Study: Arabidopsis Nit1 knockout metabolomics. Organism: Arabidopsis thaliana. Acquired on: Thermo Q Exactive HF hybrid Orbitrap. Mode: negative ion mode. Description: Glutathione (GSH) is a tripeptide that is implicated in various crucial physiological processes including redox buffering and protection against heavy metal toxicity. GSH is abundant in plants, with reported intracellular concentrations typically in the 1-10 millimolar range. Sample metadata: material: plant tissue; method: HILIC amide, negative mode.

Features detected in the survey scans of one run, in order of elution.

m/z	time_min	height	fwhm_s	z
321.904	10.34	6.4e5	14	-
197.889	10.34	3.8e5	19	-
322.917	10.34	3.0e5	8	1
178.948	10.35	3.7e5	13	-
101.023	10.35	9.5e5	6	-
338.895	10.35	3.7e5	18	-
434.872	10.35	2.9e5	8	-
161.045	10.35	2.8e5	9	-
146.969	10.39	2.8e5	2	-
96.959	10.39	4.2e5	10	-
101.023	10.41	8.9e5	4	1
96.968	10.42	7.5e5	4	-
224.909	10.48	4.9e5	130	-
101.023	10.51	9.1e5	3	-
112.984	10.51	5.2e5	7	1
133.013	10.52	3.9e5	2	-
162.838	10.52	3.2e5	27	-
160.841	10.52	3.1e5	25	-
96.959	10.55	3.2e5	2	-
101.023	10.57	9.4e5	17	-
170.832	10.57	4.7e5	26	-
213.883	10.57	4.3e5	24	-
133.013	10.58	4.6e5	4	-
96.959	10.58	3.1e5	7	-
187.860	10.60	2.7e6	159	-
189.857	10.60	1.7e6	158	-
96.968	10.60	6.9e5	7	-
168.836	10.60	3.0e5	26	-
191.855	10.60	2.7e5	150	-
112.985	10.61	4.8e5	3	-
133.013	10.62	4.6e5	2	-
240.902	10.66	7.3e5	80	-
141.867	10.66	2.9e5	15	-
168.886	10.69	8.2e5	16	1
96.959	10.69	2.9e5	2	-
197.852	10.78	1.4e6	69	1
195.855	10.78	1.1e6	68	-
161.045	10.78	2.8e5	122	-
201.847	10.78	2.8e5	64	-
141.867	10.78	2.7e5	42	-
96.959	10.78	2.7e5	10	-
96.968	10.79	6.9e5	9	-
170.883	10.79	3.1e5	32	-
112.985	10.85	4.7e5	3	-
96.968	10.88	6.7e5	17	-
101.023	10.89	8.2e5	2	-
112.985	10.90	5.0e5	3	-
133.013	10.91	8.3e5	17	-
112.984	10.94	5.4e5	4	1
112.985	10.96	4.9e5	3	-
191.019	10.98	2.5e6	100	1
133.013	10.98	1.0e6	30	1
101.023	11.04	8.8e5	11	-
101.023	11.13	9.0e5	7	-
132.867	11.13	2.8e5	21	-
222.874	11.13	5.6e5	83	-
224.871	11.13	4.4e5	88	1
112.984	11.19	5.3e5	4	-
96.969	11.21	5.1e5	3	-
128.034	11.26	1.6e6	12	-
101.023	11.26	8.4e5	3	-
96.968	11.27	5.9e5	11	-
112.984	11.28	5.7e5	9	-
101.023	11.30	9.0e5	11	-
96.968	11.34	5.6e5	3	-
101.023	11.42	8.4e5	2	-
96.968	11.42	5.6e5	6	-
112.984	11.45	5.8e5	10	-
170.883	11.53	4.0e5	35	1
96.968	11.54	6.0e5	7	-
112.984	11.54	5.4e5	6	-
132.867	11.54	2.8e5	3	-
146.938	11.55	4.6e5	66	-
128.034	11.58	1.8e6	19	-
190.928	11.59	5.4e5	96	-
96.968	11.60	5.5e5	7	-
101.023	11.61	9.9e5	14	-
96.968	11.61	5.1e5	2	-
112.985	11.61	5.7e5	4	-
132.867	11.61	2.8e5	6	-
154.973	11.67	2.8e5	20	-
212.884	11.69	6.8e5	105	-
178.977	11.69	6.7e5	41	-
195.905	11.70	2.6e6	84	-
101.023	11.70	9.4e5	9	-
122.893	11.70	3.1e5	105	-
132.867	11.71	3.3e5	7	-
154.973	11.72	3.1e5	18	-
186.897	11.72	3.0e5	107	-
180.973	11.73	1.1e6	39	1
206.972	11.73	4.8e5	38	1
112.984	11.73	5.9e5	9	-
146.938	11.76	4.1e5	5	-
103.919	11.76	2.9e5	64	-
128.034	11.79	1.5e6	4	-
216.877	11.84	3.3e6	106	-
168.886	11.85	1.4e6	93	-
239.904	11.85	1.2e6	85	-
101.023	11.85	7.8e5	9	-
96.968	11.85	4.7e5	12	-
170.883	11.85	4.6e5	63	-
132.867	11.85	3.2e5	7	-
242.900	11.85	3.7e5	72	-
133.013	12.00	6.3e5	38	-
141.867	12.01	2.8e5	12	-
96.968	12.01	4.2e5	6	-
112.984	12.02	5.4e5	6	1
112.985	12.06	5.5e5	2	-
128.034	12.08	1.6e6	17	-
101.023	12.08	7.9e5	2	-
146.938	12.09	3.0e5	19	-
112.984	12.13	5.4e5	5	-
128.034	12.16	1.7e6	5	-
96.968	12.16	3.8e5	1	-
128.034	12.22	1.6e6	4	1
132.867	12.22	2.9e5	11	-
101.023	12.23	8.5e5	10	-
96.968	12.23	4.0e5	15	-
128.034	12.26	1.9e6	2	-
128.034	12.34	1.7e6	5	-
101.023	12.34	8.0e5	16	-
112.984	12.37	5.6e5	8	-
132.867	12.37	2.9e5	6	-
96.968	12.39	3.6e5	7	-
128.034	12.46	1.7e6	10	-
101.023	12.49	6.5e5	3	-
168.886	12.56	9.2e5	13	-
133.013	12.57	8.0e5	37	-
112.984	12.57	5.9e5	9	-
128.034	12.58	1.9e6	5	-
96.968	12.63	3.3e5	6	-
112.984	12.64	5.7e5	3	-
128.034	12.64	1.8e6	6	-
101.023	12.64	7.5e5	2	-
96.968	12.65	3.4e5	5	-
101.023	12.66	5.5e5	3	-
112.985	12.70	5.3e5	3	-
168.886	12.75	7.6e5	5	-
112.984	12.79	5.4e5	6	-
112.984	12.87	5.1e5	2	-
101.023	12.88	6.4e5	4	-
168.886	12.93	6.4e5	20	-
112.984	12.94	5.2e5	8	-
128.034	12.95	1.8e6	6	-
128.034	12.98	1.8e6	2	-
133.013	12.98	7.8e5	7	-
101.023	12.98	6.5e5	11	-
96.968	12.98	2.7e5	2	-
112.984	13.06	5.2e5	13	-
128.034	13.11	2.0e6	9	-
133.013	13.11	8.4e5	21	-
101.023	13.11	7.2e5	4	-
128.034	13.19	1.9e6	5	-
168.886	13.21	4.0e5	9	-
112.984	13.22	5.1e5	2	-
101.023	13.25	6.5e5	14	-
245.895	13.32	3.8e5	211	-
112.984	13.33	4.9e5	3	-
128.034	13.36	1.7e6	3	-
112.984	13.38	4.9e5	4	1
112.984	13.39	4.3e5	1	1
243.899	13.42	9.9e5	211	-
133.013	13.42	7.0e5	13	-
231.943	13.43	1.3e6	106	-
316.921	13.43	6.2e5	95	-
401.899	13.43	3.7e5	83	-
417.873	13.43	3.0e5	79	-
128.034	13.44	1.8e6	4	-
101.023	13.44	6.0e5	5	-
112.984	13.44	4.8e5	10	-
128.034	13.47	1.6e6	2	-
128.034	13.56	1.7e6	4	-
133.013	13.59	6.3e5	2	-
128.034	13.60	1.7e6	2	-
112.984	13.62	4.6e5	4	-
112.984	13.64	4.3e5	1	-
101.023	13.65	5.8e5	9	-
128.034	13.66	2.0e6	4	-
133.013	13.66	6.1e5	6	-
112.984	13.66	4.1e5	2	-
101.023	13.67	5.0e5	2	-
101.023	13.70	5.5e5	6	-
133.013	13.70	5.5e5	1	-
112.984	13.71	4.3e5	4	-
133.013	13.73	5.9e5	14	-
112.984	13.76	4.1e5	8	-
128.034	13.78	1.8e6	3	-
128.034	13.80	1.9e6	9	-
112.985	13.80	3.9e5	2	-
100.932	13.86	2.7e5	6	-
133.013	13.93	4.8e5	2	-
101.023	14.00	5.3e5	6	-
112.984	14.00	4.0e5	2	-
101.023	14.08	5.3e5	2	-
128.034	14.12	2.0e6	12	-
101.023	14.12	4.9e5	4	-
100.932	14.12	4.1e5	14	-
101.023	14.15	4.3e5	1	-
101.023	14.17	4.7e5	2	-
128.034	14.17	1.9e6	4	-
100.932	14.17	4.6e5	4	-
119.946	14.17	3.0e5	3	-
116.927	14.18	2.7e5	8	-
101.023	14.21	4.9e5	3	-
100.932	14.23	4.9e5	2	-
112.985	14.23	3.7e5	2	-
128.034	14.28	2.1e6	7	1
101.023	14.28	4.8e5	4	-
134.894	14.28	2.8e5	15	-
133.013	14.33	4.7e5	7	-
112.984	14.33	4.1e5	2	-
128.034	14.38	1.8e6	2	-
119.946	14.38	4.6e5	13	-
112.984	14.39	4.3e5	2	-
101.023	14.40	4.0e5	3	-
128.034	14.42	1.9e6	2	-
112.984	14.43	4.6e5	2	-
133.013	14.43	4.7e5	8	-
116.927	14.43	3.7e5	7	-
101.023	14.44	4.4e5	4	-
128.034	14.45	1.9e6	1	-
128.034	14.47	1.9e6	1	-
112.984	14.48	4.5e5	3	-
144.922	14.50	3.3e5	6	-
128.034	14.51	2.0e6	3	-
134.894	14.51	3.0e5	7	-
119.946	14.53	6.5e5	8	-
133.013	14.53	5.1e5	1	-
101.023	14.53	4.4e5	8	-
144.922	14.53	3.5e5	1	-
112.985	14.54	3.8e5	3	-
133.013	14.57	5.1e5	4	-
112.984	14.57	4.8e5	3	-
119.946	14.59	6.9e5	3	-
115.920	14.59	4.3e5	2	-
144.922	14.59	4.1e5	4	-
112.984	14.60	4.0e5	2	-
119.946	14.63	7.5e5	4	-
116.927	14.63	4.2e5	31	-
128.034	14.64	1.9e6	4	-
112.984	14.64	4.3e5	3	-
100.932	14.67	1.4e6	22	-
101.023	14.69	3.7e5	2	-
112.985	14.70	4.1e5	2	-
115.920	14.72	5.0e5	4	-
101.023	14.73	3.6e5	5	-
133.013	14.77	5.2e5	10	-
112.984	14.77	4.5e5	1	-
128.034	14.78	2.0e6	5	-
101.023	14.78	4.0e5	5	-
144.922	14.78	4.7e5	10	-
121.943	14.80	2.7e5	8	-
144.922	14.82	4.3e5	2	-
128.034	14.83	2.2e6	3	-
115.920	14.83	4.7e5	3	-
144.922	14.83	5.0e5	4	-
134.894	14.83	3.2e5	12	-
101.023	14.85	3.8e5	2	-
112.984	14.85	4.1e5	4	-
133.013	14.88	4.8e5	3	-
112.984	14.88	4.5e5	3	-
115.920	14.90	5.3e5	9	-
144.922	14.91	4.8e5	3	-
128.034	14.92	2.0e6	2	-
133.013	14.92	5.1e5	2	-
133.013	14.94	4.7e5	1	-
112.984	14.95	4.4e5	4	-
121.943	14.95	2.9e5	3	-
